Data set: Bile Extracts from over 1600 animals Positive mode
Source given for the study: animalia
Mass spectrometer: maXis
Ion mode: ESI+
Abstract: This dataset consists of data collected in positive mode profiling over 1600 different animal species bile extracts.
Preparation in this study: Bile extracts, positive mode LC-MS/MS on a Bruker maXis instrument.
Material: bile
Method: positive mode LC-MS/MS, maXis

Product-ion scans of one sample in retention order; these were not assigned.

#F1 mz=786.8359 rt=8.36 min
pk 184.0724 100.00; pk 310.9254 26.64; pk 174.9524 25.32; pk 378.9077 19.21; pk 446.9016 17.74; pk 200.9512 16.88; pk 270.9742 15.95; pk 242.9332 13.94; pk 216.9136 10.22; pk 226.9496 10.22; pk 185.0739 9.53; pk 336.9088 8.14; pk 95.0892 7.43; pk 379.9187 6.66; pk 244.9838 6.43; pk 190.9248 6.35; pk 464.7979 5.42; pk 176.0656 5.27; pk 354.3001 5.19

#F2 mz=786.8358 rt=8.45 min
pk 184.0733 100.00; pk 310.9251 26.32; pk 226.9535 19.21; pk 378.9138 17.48; pk 200.9493 15.52; pk 242.9406 9.36; pk 158.9639 8.18; pk 446.8850 8.01; pk 216.9332 7.40; pk 446.9149 6.67; pk 174.9570 6.16; pk 582.8712 5.66; pk 357.2759 5.55; pk 336.9281 5.49; pk 190.9215 5.32; pk 184.0382 5.10; pk 320.8637 5.04; pk 185.0677 4.99; pk 448.9501 4.87; pk 378.8292 4.82; pk 394.9037 4.20; pk 449.3736 4.14

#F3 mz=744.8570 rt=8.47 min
pk 200.9527 100.00; pk 336.9249 23.62; pk 226.9530 22.17; pk 200.9186 15.04; pk 184.0742 9.10; pk 394.8871 9.04; pk 216.9229 8.38; pk 560.5143 6.27; pk 158.9645 6.13; pk 326.8993 6.13; pk 175.9559 5.67; pk 148.0072 5.61; pk 135.0009 5.54; pk 270.9612 5.54; pk 338.8783 4.82; pk 378.9023 4.62; pk 245.0785 4.55; pk 298.9411 4.55; pk 404.9083 4.49

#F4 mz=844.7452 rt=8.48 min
pk 184.0745 100.00; pk 226.9542 20.02; pk 200.9534 11.47; pk 336.9221 10.74; pk 242.9445 7.28; pk 310.9416 7.04; pk 185.0687 6.56; pk 368.8778 6.49; pk 158.9729 6.07; pk 174.9364 5.95; pk 216.9172 5.70; pk 226.9275 5.64; pk 378.9066 5.16; pk 184.0299 4.61; pk 420.8846 4.61; pk 362.9364 4.43; pk 310.8335 4.37; pk 507.3069 4.37; pk 716.3616 4.37; pk 104.1065 4.31; pk 232.9137 4.31

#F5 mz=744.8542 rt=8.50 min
pk 200.9528 100.00; pk 226.9539 35.30; pk 336.9128 22.64; pk 201.9582 10.96; pk 184.0820 9.91; pk 472.8249 7.73; pk 158.9587 7.57; pk 404.8964 7.57; pk 184.0282 7.42; pk 226.9175 7.33; pk 270.9763 7.33; pk 336.8504 7.01; pk 135.0046 6.85; pk 242.9394 6.85; pk 216.9235 6.45; pk 218.9234 6.45; pk 202.9558 6.37; pk 404.8396 6.20; pk 242.8356 6.12; pk 286.9670 6.12; pk 284.8170 6.04; pk 741.5383 6.04

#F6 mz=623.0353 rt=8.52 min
pk 540.0051 100.00; pk 623.0319 89.62; pk 477.9875 48.24; pk 558.0126 39.38; pk 475.9749 27.92; pk 331.9554 25.62; pk 413.9816 22.84; pk 309.9511 22.47; pk 455.9796 21.54; pk 393.9658 19.88; pk 226.9501 17.46; pk 351.9487 16.10; pk 291.9387 14.30; pk 415.9594 13.43; pk 289.9259 11.83; pk 395.9663 10.10; pk 158.9687 9.90; pk 329.9574 9.65; pk 200.9552 9.47; pk 540.9998 9.29; pk 559.0239 9.29; pk 204.9667 9.16

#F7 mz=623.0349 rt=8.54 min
pk 623.0346 100.00; pk 540.0040 73.14; pk 477.9940 42.55; pk 558.0200 30.93; pk 475.9898 22.74; pk 331.9568 20.14; pk 393.9746 20.14; pk 351.9643 15.42; pk 216.9248 15.14; pk 413.9726 11.20; pk 290.9234 11.02; pk 373.9661 10.79; pk 541.0139 10.24; pk 415.9792 10.05; pk 226.9543 10.00; pk 353.9507 9.54; pk 329.9543 9.50; pk 455.9821 9.40; pk 477.9485 7.46; pk 414.9777 7.41; pk 184.8869 7.18; pk 457.9745 7.13

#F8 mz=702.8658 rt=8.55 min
pk 226.9534 100.00; pk 158.9639 20.06; pk 184.0785 16.10; pk 200.9519 9.21; pk 430.8348 8.32; pk 226.9000 7.91; pk 227.9589 7.84; pk 294.8664 6.55; pk 362.9229 6.14; pk 356.0876 5.59; pk 353.7897 5.18; pk 184.8914 4.98; pk 211.0254 4.98; pk 200.8190 4.91; pk 174.9601 4.64; pk 242.9386 4.64; pk 256.9677 4.57; pk 572.7386 4.57

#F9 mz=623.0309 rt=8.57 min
pk 540.0066 100.00; pk 623.0322 66.95; pk 393.9729 31.64; pk 477.9891 28.61; pk 558.0120 25.87; pk 455.9846 23.68; pk 200.9527 19.90; pk 477.9416 19.17; pk 540.9785 16.44; pk 475.9953 15.02; pk 413.9735 14.04; pk 478.9901 13.26; pk 158.9599 11.79; pk 541.0163 9.44; pk 542.0383 9.19; pk 415.9795 8.36; pk 351.9490 8.32; pk 353.9599 7.83; pk 373.9571 7.78; pk 216.9158 7.53; pk 395.9704 7.43; pk 226.9541 7.14

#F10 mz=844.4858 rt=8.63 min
pk 184.0726 100.00; pk 844.4776 59.38; pk 540.2297 29.08; pk 200.9518 25.00; pk 226.9499 21.36; pk 158.9641 16.66; pk 509.3598 9.77; pk 216.9232 8.58; pk 310.9205 7.71; pk 336.9048 7.14; pk 840.5099 6.89; pk 541.2181 6.83; pk 270.9697 6.45; pk 368.8784 6.02; pk 378.9130 5.76; pk 510.3214 5.76; pk 842.4751 5.58; pk 437.1917 5.51; pk 185.0775 5.39; pk 218.9268 5.08; pk 464.8959 5.01; pk 540.1397 5.01

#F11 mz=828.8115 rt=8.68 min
pk 184.0755 100.00; pk 226.9530 49.71; pk 216.9214 23.99; pk 352.9094 18.36; pk 336.9201 11.77; pk 420.8978 11.31; pk 284.8326 6.46; pk 184.8875 6.01; pk 218.9230 5.75; pk 158.9619 5.69; pk 139.0539 4.98; pk 185.8935 4.98; pk 216.8962 4.98; pk 298.0285 4.98; pk 350.8131 4.91; pk 342.8853 4.85; pk 420.8028 4.85; pk 379.8094 4.65; pk 430.9054 4.53; pk 125.0013 4.46; pk 556.8244 4.46; pk 421.8979 4.39

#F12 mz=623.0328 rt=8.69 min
pk 540.0075 100.00; pk 623.0383 94.87; pk 477.9911 36.20; pk 558.0095 31.15; pk 393.9713 28.84; pk 226.9543 24.71; pk 415.9604 22.83; pk 475.9937 21.15; pk 291.9382 17.41; pk 455.9782 16.62; pk 351.9548 16.40; pk 331.9504 13.68; pk 353.9535 11.87; pk 158.9599 11.76; pk 216.9241 11.76; pk 559.0266 11.76; pk 413.9823 11.71; pk 289.9424 11.54; pk 541.0210 11.48; pk 200.9599 11.30; pk 352.9560 11.08; pk 290.9291 10.17

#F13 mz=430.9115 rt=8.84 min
pk 158.9646 100.00; pk 226.9533 35.52; pk 165.0853 31.18; pk 205.1232 14.11; pk 219.1393 14.11; pk 149.0905 12.39; pk 191.1074 11.66; pk 135.0746 8.28; pk 163.1108 8.16; pk 166.0956 6.93; pk 191.1429 6.81; pk 233.1452 6.63; pk 178.1017 6.50; pk 119.0916 6.01; pk 177.1310 5.89; pk 177.0931 4.97; pk 200.1222 4.97; pk 174.1358 4.72; pk 163.0794 4.66; pk 175.1124 4.48; pk 429.3315 4.48; pk 203.1175 4.17

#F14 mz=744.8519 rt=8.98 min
pk 200.9534 100.00; pk 336.9261 17.16; pk 226.9511 15.17; pk 404.9064 8.69; pk 270.9732 7.40; pk 158.9608 6.76; pk 268.9419 5.84; pk 269.9615 5.38; pk 332.8594 5.06; pk 464.2603 4.51; pk 252.8752 4.14; pk 542.8392 4.09; pk 135.0031 4.00; pk 438.1953 4.00

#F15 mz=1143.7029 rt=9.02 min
pk 226.9520 100.00; pk 158.9672 17.71; pk 270.9857 14.21; pk 336.9090 12.77; pk 404.9138 11.49; pk 362.9240 11.18; pk 566.8718 10.93; pk 200.9542 9.42; pk 430.8937 8.38; pk 498.8583 8.30; pk 472.8800 8.22; pk 530.8564 7.98; pk 1143.7040 7.98; pk 847.4913 7.82; pk 692.8391 7.18; pk 846.4584 6.87; pk 216.9125 6.78; pk 498.9032 6.78; pk 634.8596 6.78; pk 228.9651 6.54; pk 743.5438 6.46; pk 504.1478 6.38

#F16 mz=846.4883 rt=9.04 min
pk 542.2506 100.00; pk 846.4900 82.96; pk 200.9546 58.98; pk 226.9551 32.74; pk 184.0741 22.44; pk 543.2574 20.41; pk 543.2144 20.14; pk 336.9302 17.29; pk 542.1546 13.29; pk 310.9286 12.88; pk 294.9341 10.44; pk 368.8835 9.42; pk 404.9066 8.95; pk 158.9589 8.75; pk 378.9185 8.75; pk 185.0807 8.00; pk 135.0045 7.73; pk 200.9005 7.66; pk 184.8946 6.92; pk 216.9259 6.71; pk 370.8801 6.24; pk 328.8914 5.83

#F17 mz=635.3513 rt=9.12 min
pk 273.1842 100.00; pk 226.9516 87.06; pk 158.9635 24.45; pk 499.3633 23.97; pk 274.1854 19.76; pk 200.9577 14.12; pk 271.1619 10.74; pk 294.8555 9.02; pk 500.3593 7.83; pk 216.9302 6.17; pk 228.9554 6.11; pk 275.1899 5.99; pk 226.8953 5.28; pk 227.9600 5.28; pk 164.9353 5.22; pk 362.8604 5.04; pk 273.1000 4.93; pk 291.1931 4.57; pk 243.9265 4.45; pk 132.9775 4.39; pk 257.9902 4.33; pk 294.9069 4.33

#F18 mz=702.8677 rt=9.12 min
pk 226.9529 100.00; pk 499.3687 52.93; pk 273.1726 20.40; pk 430.9123 17.63; pk 500.3644 14.34; pk 362.9290 13.73; pk 200.9495 10.69; pk 158.9605 8.86; pk 294.9264 7.83; pk 216.9421 5.67; pk 567.3448 4.69; pk 271.1641 4.64; pk 260.9568 4.50; pk 635.3420 4.41; pk 364.9016 4.17; pk 284.9029 4.13

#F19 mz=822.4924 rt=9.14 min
pk 822.4946 100.00; pk 226.9510 42.85; pk 542.2499 38.31; pk 216.9209 21.40; pk 540.2405 16.15; pk 200.9511 13.04; pk 148.0045 10.09; pk 543.2596 9.12; pk 244.9819 8.05; pk 541.2166 6.93; pk 218.9158 6.57; pk 158.9629 6.42; pk 699.5021 6.32; pk 352.8809 6.22; pk 484.2565 6.16; pk 502.2716 5.86; pk 699.4667 5.30; pk 486.2362 5.15; pk 326.8967 5.04; pk 499.3425 4.99; pk 286.9634 4.58; pk 243.9270 4.53

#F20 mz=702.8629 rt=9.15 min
pk 226.9530 100.00; pk 158.9647 40.94; pk 273.1766 15.59; pk 200.9472 13.59; pk 499.3594 11.76; pk 271.1573 10.16; pk 294.8669 7.93; pk 135.0038 6.41; pk 500.3832 4.68; pk 362.9252 4.50; pk 218.9133 4.36

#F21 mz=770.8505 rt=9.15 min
pk 226.9516 100.00; pk 362.9278 18.91; pk 499.3802 16.53; pk 430.9038 16.05; pk 294.9352 10.32; pk 500.3774 7.10; pk 200.9507 7.02; pk 158.9614 6.13; pk 426.8420 5.56; pk 227.9604 5.48; pk 350.2049 5.44; pk 364.8941 5.44; pk 336.9343 4.80; pk 362.8785 4.68; pk 430.8494 4.60; pk 243.9422 4.43; pk 228.9464 4.39; pk 634.8794 4.32

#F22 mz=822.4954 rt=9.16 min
pk 822.4922 100.00; pk 542.2464 38.33; pk 226.9512 30.64; pk 540.2401 22.27; pk 158.9641 15.08; pk 216.9243 10.60; pk 135.0040 8.81; pk 200.9529 8.69; pk 541.2266 8.53; pk 543.2546 8.29; pk 540.1653 7.82; pk 352.9180 4.60; pk 499.3439 4.05; pk 542.1673 4.05; pk 174.9513 3.97; pk 544.2761 3.93; pk 502.2673 3.81; pk 148.0006 3.45; pk 378.9267 3.45; pk 242.9291 3.41; pk 232.9138 3.37; pk 482.8707 3.33

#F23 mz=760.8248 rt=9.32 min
pk 226.9522 100.00; pk 216.9216 49.63; pk 352.8981 28.37; pk 218.9157 27.44; pk 200.9502 24.35; pk 158.9648 23.78; pk 354.9031 10.78; pk 420.8907 10.63; pk 336.9363 9.41; pk 284.9099 8.33; pk 349.2049 7.97; pk 422.8863 7.11; pk 286.0413 6.40; pk 135.0062 5.75; pk 311.9872 5.75; pk 227.9426 5.60; pk 175.9576 5.53; pk 362.8970 5.39; pk 284.0163 5.03; pk 354.8358 5.03; pk 216.0906 4.96; pk 282.8029 4.89

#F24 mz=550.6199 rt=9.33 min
pk 298.3351 100.00; pk 158.9643 88.21; pk 208.8836 64.11; pk 218.9156 52.93; pk 280.9926 45.88; pk 177.0436 42.36; pk 201.9162 42.36; pk 300.3492 40.01

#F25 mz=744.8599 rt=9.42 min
pk 200.9552 100.00; pk 336.9279 22.51; pk 226.9486 17.61; pk 270.9766 8.66; pk 404.9084 8.45; pk 135.0052 7.87; pk 216.9245 6.74

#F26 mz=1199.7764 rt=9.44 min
pk 1199.7802 100.00; pk 226.9530 31.91; pk 1197.7483 24.04; pk 270.9818 8.55; pk 294.9342 8.45; pk 158.9602 7.82; pk 420.8867 7.67; pk 200.9548 6.16; pk 430.9200 5.91; pk 216.9206 5.86; pk 430.8846 5.80; pk 692.8315 5.60; pk 760.7947 5.18; pk 566.8541 4.87; pk 404.9276 4.77; pk 860.8175 4.61; pk 226.8946 4.46; pk 556.8645 4.46; pk 498.9090 4.35; pk 413.3617 4.14; pk 362.9376 4.09; pk 1197.6428 3.88

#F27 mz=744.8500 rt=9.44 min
pk 200.9530 100.00; pk 336.9231 23.12; pk 226.9488 16.10; pk 158.9636 13.13; pk 270.9757 8.25; pk 404.9114 8.14; pk 216.9193 8.03; pk 268.9475 8.03; pk 190.9216 5.67; pk 218.9147 4.82; pk 269.0534 4.77; pk 336.8682 4.71; pk 132.8879 4.60; pk 202.9851 4.32

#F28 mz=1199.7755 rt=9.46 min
pk 1199.7771 100.00; pk 1197.7239 3.03; pk 1197.6371 1.20; pk 1183.9081 0.87; pk 348.1740 0.72; pk 520.8429 0.71; pk 510.8883 0.69; pk 1042.8000 0.69

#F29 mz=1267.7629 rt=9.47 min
pk 1199.7750 100.00; pk 1200.7745 89.40; pk 1201.7705 34.08; pk 1200.6635 17.94; pk 1201.6835 15.36; pk 1202.7828 13.62; pk 1197.7563 7.36; pk 1202.7156 6.26; pk 1199.5402 5.15; pk 1199.5901 4.96; pk 1267.7639 4.33

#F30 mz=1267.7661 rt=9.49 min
pk 1199.7697 100.00; pk 1200.7937 61.67; pk 1201.7700 26.22; pk 1199.6395 18.70; pk 226.9546 13.34; pk 1200.5907 9.55; pk 1202.8042 6.84; pk 1199.5842 6.71; pk 1200.5415 6.51; pk 556.8651 5.55; pk 658.7618 5.55; pk 796.8094 5.42; pk 1199.5260 4.81; pk 568.9241 4.68; pk 422.8659 4.54

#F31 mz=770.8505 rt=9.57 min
pk 226.9533 100.00; pk 362.9268 18.95; pk 158.9627 15.06; pk 294.9370 11.85; pk 200.9524 11.15; pk 227.9549 4.01

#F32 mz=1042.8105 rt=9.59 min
pk 226.9507 100.00; pk 362.9272 32.30; pk 430.9207 31.05; pk 430.8990 28.98; pk 158.9631 27.44; pk 498.8917 25.37; pk 566.8652 13.34; pk 336.9197 12.76; pk 294.9308 11.13; pk 404.8955 8.26; pk 447.9047 8.04; pk 394.8961 6.79; pk 158.8839 6.34; pk 1040.6279 5.61; pk 200.9629 5.38; pk 299.2006 5.24; pk 369.2020 5.24; pk 600.4424 5.24; pk 973.0676 5.24; pk 281.1434 5.16; pk 706.7236 5.01; pk 177.0714 4.94

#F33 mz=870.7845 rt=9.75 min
pk 226.9530 100.00; pk 158.9617 28.56; pk 200.9535 25.56; pk 430.9083 14.92; pk 336.9278 14.28; pk 270.9796 14.04; pk 404.9177 12.41; pk 362.9331 11.78; pk 135.0063 10.59; pk 394.9089 9.34; pk 394.8733 8.15; pk 218.9145 6.89; pk 462.8670 6.89; pk 464.9032 6.89; pk 799.4325 6.64; pk 498.9068 6.58; pk 294.9341 6.20; pk 228.9572 6.14; pk 342.8692 6.02; pk 396.8828 5.83; pk 315.0136 5.64; pk 107.9695 5.45

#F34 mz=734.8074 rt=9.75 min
pk 226.9520 100.00; pk 200.9528 36.21; pk 158.9673 22.49; pk 362.9156 9.52; pk 430.9183 7.44; pk 294.9429 5.49; pk 392.8672 4.89; pk 216.9260 4.54; pk 227.9496 4.54; pk 396.8980 4.54; pk 256.9557 4.32

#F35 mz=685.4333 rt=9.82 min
pk 685.4329 100.00

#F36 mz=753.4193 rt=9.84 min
pk 685.4348 100.00; pk 686.4399 46.19; pk 687.4449 10.04; pk 687.4013 6.38; pk 685.2558 5.00

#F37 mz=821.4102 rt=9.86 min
pk 685.4326 100.00; pk 686.4393 53.52; pk 542.2562 11.82; pk 226.9529 10.94; pk 687.4297 7.74; pk 216.9151 4.64

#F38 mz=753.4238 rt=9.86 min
pk 685.4345 100.00; pk 686.4384 43.75; pk 687.4549 14.38; pk 226.9550 12.71; pk 685.3249 9.25; pk 686.3420 5.01; pk 200.9606 4.82; pk 218.9286 4.34

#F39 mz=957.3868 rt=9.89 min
pk 226.9522 100.00; pk 158.9639 33.45; pk 824.5176 20.76; pk 685.4395 19.34; pk 824.4829 16.16; pk 294.9406 15.39; pk 362.9261 8.39; pk 299.1783 7.54; pk 216.9223 6.97; pk 686.4075 6.93; pk 420.8907 6.43; pk 227.9602 6.40; pk 378.9095 5.44; pk 955.7651 5.36; pk 336.9128 4.82; pk 478.8498 4.71; pk 542.2480 4.52; pk 200.9511 4.44; pk 352.9020 4.21; pk 362.8980 4.14; pk 955.6863 4.10

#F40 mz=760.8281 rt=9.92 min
pk 226.9531 100.00; pk 216.9246 31.96; pk 158.9683 17.18; pk 200.9574 13.56; pk 218.9203 11.32; pk 101.0717 11.19; pk 352.8944 10.65; pk 430.9131 7.34; pk 294.9333 6.00; pk 336.9306 5.01; pk 354.8987 4.74; pk 422.8837 4.65; pk 289.0127 4.52; pk 420.8732 4.12

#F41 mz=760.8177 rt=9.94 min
pk 226.9546 100.00; pk 216.9260 49.34; pk 101.0708 17.15; pk 218.9231 16.30; pk 200.9521 15.83; pk 158.9652 15.58; pk 352.8892 13.79; pk 294.9450 11.63; pk 135.0056 11.30; pk 226.8936 9.39; pk 362.9325 9.07; pk 354.8719 7.62; pk 284.8946 6.96; pk 421.9079 6.44; pk 420.8872 6.18; pk 132.9837 5.58; pk 282.9912 5.26; pk 228.9608 5.19; pk 270.9924 5.19; pk 422.8519 5.19; pk 336.9275 5.06; pk 420.8596 5.06

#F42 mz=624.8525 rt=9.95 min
pk 622.0271 100.00; pk 216.9222 47.49; pk 158.9676 37.79; pk 226.9504 32.13; pk 621.9568 21.48; pk 623.0260 19.13; pk 540.0067 14.86; pk 200.9539 13.40; pk 218.9241 10.45; pk 340.3558 8.13; pk 558.0203 7.23; pk 477.9576 6.90; pk 622.9785 6.41; pk 455.9902 5.77; pk 540.9864 4.86; pk 475.9936 4.72; pk 184.1637 4.36; pk 294.9410 4.27

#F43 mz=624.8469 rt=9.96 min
pk 622.0229 100.00; pk 226.9523 42.72; pk 216.9250 27.27; pk 158.9628 21.25; pk 623.0389 19.68; pk 200.9527 17.82; pk 540.0090 17.71; pk 621.9217 14.84; pk 218.9233 14.61; pk 216.9015 10.06; pk 622.9879 8.49; pk 135.0048 7.53; pk 558.0281 6.52; pk 395.9507 5.79; pk 477.9843 5.40; pk 393.9668 5.34; pk 415.9727 5.28; pk 475.9911 5.28; pk 286.9734 5.23; pk 557.9783 5.11; pk 362.9280 5.00; pk 252.1041 4.78

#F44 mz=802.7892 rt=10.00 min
pk 226.9510 100.00; pk 200.9531 22.74; pk 336.9150 14.77; pk 294.9451 14.70; pk 158.9624 12.92; pk 270.9670 11.40; pk 135.0039 11.01; pk 216.9137 10.81; pk 362.9151 10.81; pk 484.2388 10.61; pk 686.4285 6.66; pk 503.2680 6.26; pk 395.9103 5.80; pk 430.9009 5.54; pk 437.7487 5.47; pk 463.8339 5.34; pk 292.9469 5.21; pk 460.8745 5.08; pk 404.9117 5.01; pk 326.9144 4.94; pk 258.9575 4.81; pk 147.9746 4.68

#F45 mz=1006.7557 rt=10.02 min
pk 226.9516 100.00; pk 362.9272 50.78; pk 430.9159 25.81; pk 158.9604 18.26; pk 294.9376 10.58; pk 200.9504 9.87; pk 498.9041 8.64; pk 394.8857 7.87; pk 404.8990 7.87; pk 190.9031 7.48; pk 582.8682 7.35; pk 256.9698 7.16; pk 227.9569 7.03; pk 420.8833 7.03; pk 472.9108 6.97; pk 270.9777 6.38; pk 294.9081 6.26; pk 396.9077 6.26; pk 336.9173 6.13; pk 464.9283 5.81; pk 226.8701 5.61; pk 566.8920 5.55

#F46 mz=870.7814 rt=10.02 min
pk 226.9523 100.00; pk 200.9533 36.43; pk 430.9149 28.32; pk 362.9190 23.49; pk 216.9250 18.92; pk 270.9727 18.58; pk 498.8879 10.08; pk 227.9623 9.94; pk 394.8893 9.39; pk 336.9323 8.31; pk 190.9275 7.01; pk 294.9356 6.74; pk 308.9145 6.54; pk 310.9150 6.33; pk 352.8972 6.20; pk 396.8836 5.85; pk 420.8888 5.85; pk 227.9392 5.72; pk 313.8948 5.58; pk 272.9883 5.38; pk 799.4863 5.38; pk 257.9374 5.17

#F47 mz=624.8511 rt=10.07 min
pk 622.0284 100.00; pk 226.9480 40.92; pk 216.9219 32.64; pk 623.0256 17.16; pk 540.0016 15.41; pk 158.9658 12.08; pk 218.9219 10.65; pk 200.9446 9.79; pk 477.9780 9.67; pk 621.9124 8.32; pk 475.9903 7.66; pk 340.3573 7.58; pk 393.9462 5.86; pk 284.8239 5.45; pk 351.9521 5.00; pk 158.9419 4.22; pk 496.0041 4.18; pk 558.0159 4.18

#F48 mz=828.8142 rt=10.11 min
pk 226.9538 100.00; pk 216.9244 30.22; pk 352.9016 20.53; pk 420.8724 20.19; pk 158.9673 18.32; pk 218.9241 13.94; pk 200.9564 9.22; pk 826.5022 8.75; pk 294.9405 7.76; pk 543.2670 6.95; pk 216.8922 6.88; pk 227.9655 6.77; pk 362.9265 6.77; pk 542.2424 6.48; pk 165.1017 6.18; pk 825.5070 6.18; pk 422.8810 5.31; pk 284.9467 5.19; pk 430.9238 5.19; pk 285.0256 5.02; pk 301.1097 4.84; pk 175.0366 4.55

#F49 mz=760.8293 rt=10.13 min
pk 226.9502 100.00; pk 216.9223 78.47; pk 757.6186 53.17; pk 758.6104 40.38; pk 158.9694 34.30; pk 218.9267 22.73; pk 352.8863 22.45; pk 362.9297 19.23; pk 294.9392 16.02; pk 420.8799 11.58; pk 200.9575 11.36; pk 354.8922 11.22; pk 284.9083 9.94; pk 430.9047 9.79; pk 757.5204 9.15; pk 227.9587 8.79; pk 200.9338 8.36; pk 339.2285 7.51; pk 758.4525 7.51; pk 422.8762 6.51; pk 357.1516 6.00; pk 757.4769 5.79

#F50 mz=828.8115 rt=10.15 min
pk 226.9533 100.00; pk 216.9217 41.89; pk 218.9177 15.95; pk 352.9070 15.17; pk 420.8762 12.87; pk 158.9685 12.02; pk 825.5286 11.87; pk 362.9319 11.71; pk 354.8948 9.77; pk 430.9170 9.08; pk 824.5249 9.08; pk 352.8673 9.03; pk 200.9550 7.82; pk 352.8357 6.56; pk 227.9612 5.88; pk 162.0610 5.83; pk 404.9206 5.56; pk 135.0097 5.46; pk 284.9079 5.46; pk 227.9439 5.36; pk 217.9262 5.20; pk 420.8256 5.15

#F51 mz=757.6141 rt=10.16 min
pk 226.9519 100.00; pk 757.6238 63.72; pk 216.9255 46.68; pk 200.9572 22.23; pk 420.8831 18.35; pk 336.9303 14.75; pk 352.8925 13.02; pk 158.9672 12.61; pk 430.8917 8.24; pk 691.5181 8.03; pk 362.9237 7.82; pk 687.4454 7.34; pk 372.9077 6.09; pk 755.4546 5.33; pk 270.9605 5.12; pk 361.0168 4.99; pk 404.8917 4.92; pk 349.9090 4.78; pk 394.8865 4.78; pk 140.9761 4.71

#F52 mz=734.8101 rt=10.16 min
pk 226.9511 100.00; pk 158.9664 23.73; pk 200.9532 22.02; pk 362.9249 13.45; pk 336.9240 6.29; pk 270.9808 6.24; pk 324.9058 6.04; pk 227.9595 5.51; pk 394.8770 4.82; pk 396.8777 4.24; pk 244.9705 4.14; pk 207.1008 4.04

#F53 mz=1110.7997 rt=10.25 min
pk 226.9514 100.00; pk 430.9091 54.79; pk 362.9232 35.64; pk 498.8994 27.15; pk 566.8756 20.25; pk 634.8689 14.59; pk 294.9392 14.26; pk 702.8640 13.75; pk 158.9596 12.27; pk 336.9273 8.99; pk 770.8279 8.31; pk 432.9242 7.58; pk 431.9027 7.18; pk 352.8967 6.62; pk 363.9128 6.22; pk 460.8669 6.05; pk 430.7663 5.94; pk 270.9751 5.83; pk 500.9030 5.43; pk 567.9051 5.43; pk 176.0685 5.26; pk 530.8689 5.26

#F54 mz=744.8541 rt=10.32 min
pk 200.9546 100.00; pk 270.9778 31.74; pk 226.9531 26.12; pk 336.9278 24.43; pk 135.0036 11.29; pk 226.9245 7.40; pk 158.9639 5.54; pk 474.9503 5.07; pk 201.9503 4.65; pk 338.9642 4.48; pk 582.8726 4.23; pk 405.9159 4.18

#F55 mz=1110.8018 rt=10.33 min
pk 226.9529 100.00; pk 430.9167 73.54; pk 362.9274 51.46; pk 498.9034 32.86; pk 566.9029 31.84; pk 158.9641 25.07; pk 634.8734 16.10; pk 294.9330 15.50; pk 702.8607 12.83; pk 336.9302 12.46; pk 200.9597 10.61; pk 838.8576 10.61; pk 362.8564 10.24; pk 227.9420 8.98; pk 566.8557 8.91; pk 624.8550 7.71; pk 276.9550 6.68; pk 567.8858 6.68; pk 702.9017 6.53; pk 295.9444 6.08; pk 431.9307 5.86; pk 566.7645 5.86

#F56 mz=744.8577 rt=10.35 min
pk 200.9557 100.00; pk 336.9286 57.28; pk 226.9552 39.97; pk 270.9733 27.42; pk 158.9682 13.55; pk 135.0025 13.07; pk 227.9562 12.13; pk 268.9379 10.78; pk 265.9650 7.95; pk 472.8919 7.95; pk 404.9168 7.89; pk 362.9251 7.21; pk 201.9598 5.73; pk 216.9083 5.73; pk 474.2505 5.39; pk 134.0163 5.26; pk 310.9203 5.26; pk 370.8398 4.85; pk 378.2164 4.85; pk 404.8586 4.51

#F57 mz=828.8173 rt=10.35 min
pk 226.9534 100.00; pk 216.9260 47.02; pk 420.8874 22.17; pk 362.9269 19.52; pk 158.9644 16.08; pk 352.9054 13.23; pk 200.9572 12.18; pk 218.9226 8.34; pk 543.2654 7.84; pk 825.5013 7.59; pk 542.2491 6.79; pk 336.9213 6.39; pk 227.9557 6.34; pk 135.0050 6.29; pk 336.9499 5.89; pk 270.9521 5.59; pk 430.9077 5.34; pk 270.9848 5.29; pk 294.9377 5.14; pk 472.8553 4.84; pk 404.9181 4.59; pk 420.8347 4.39

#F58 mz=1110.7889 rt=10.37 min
pk 226.9535 100.00; pk 430.9110 91.70; pk 362.9200 51.66; pk 566.8956 47.19; pk 498.9012 40.41; pk 634.8547 17.33; pk 294.9400 14.94; pk 499.9133 10.38; pk 158.9616 10.14; pk 566.8179 9.58; pk 363.9329 9.50; pk 634.7723 9.34; pk 770.8587 8.95; pk 676.8790 7.59; pk 200.9621 7.35; pk 227.1944 6.71; pk 598.8585 6.55; pk 352.8957 6.39; pk 702.8603 6.31; pk 516.7868 6.23; pk 482.9595 6.07; pk 540.9008 6.07

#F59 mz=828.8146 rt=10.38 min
pk 226.9509 100.00; pk 216.9195 24.83; pk 158.9655 22.41; pk 200.9521 18.58; pk 362.9233 17.53; pk 352.9032 15.72; pk 218.9187 15.30; pk 294.9431 12.01; pk 270.9795 11.40; pk 227.9586 10.96; pk 422.8879 10.77; pk 420.8845 9.53; pk 354.8931 8.98; pk 284.9020 8.17; pk 135.0037 7.56; pk 498.8680 7.43; pk 420.8291 6.93; pk 430.8972 6.75; pk 336.9275 5.88; pk 184.0751 5.76; pk 431.9024 5.08; pk 509.9789 4.77

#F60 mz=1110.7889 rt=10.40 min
pk 226.9540 100.00; pk 430.9129 61.72; pk 362.9251 60.69; pk 498.8951 30.00; pk 566.8907 27.47; pk 294.9393 16.85; pk 702.8527 15.26; pk 634.8817 13.28; pk 200.9628 12.40; pk 158.9673 10.24; pk 216.9194 8.52; pk 363.9360 8.52; pk 634.8386 8.20; pk 431.8962 7.44; pk 770.8378 7.24; pk 362.8474 6.80; pk 472.9131 6.68; pk 838.8519 6.10; pk 364.9121 5.98; pk 420.8909 5.98; pk 430.7983 5.85; pk 608.8605 5.28
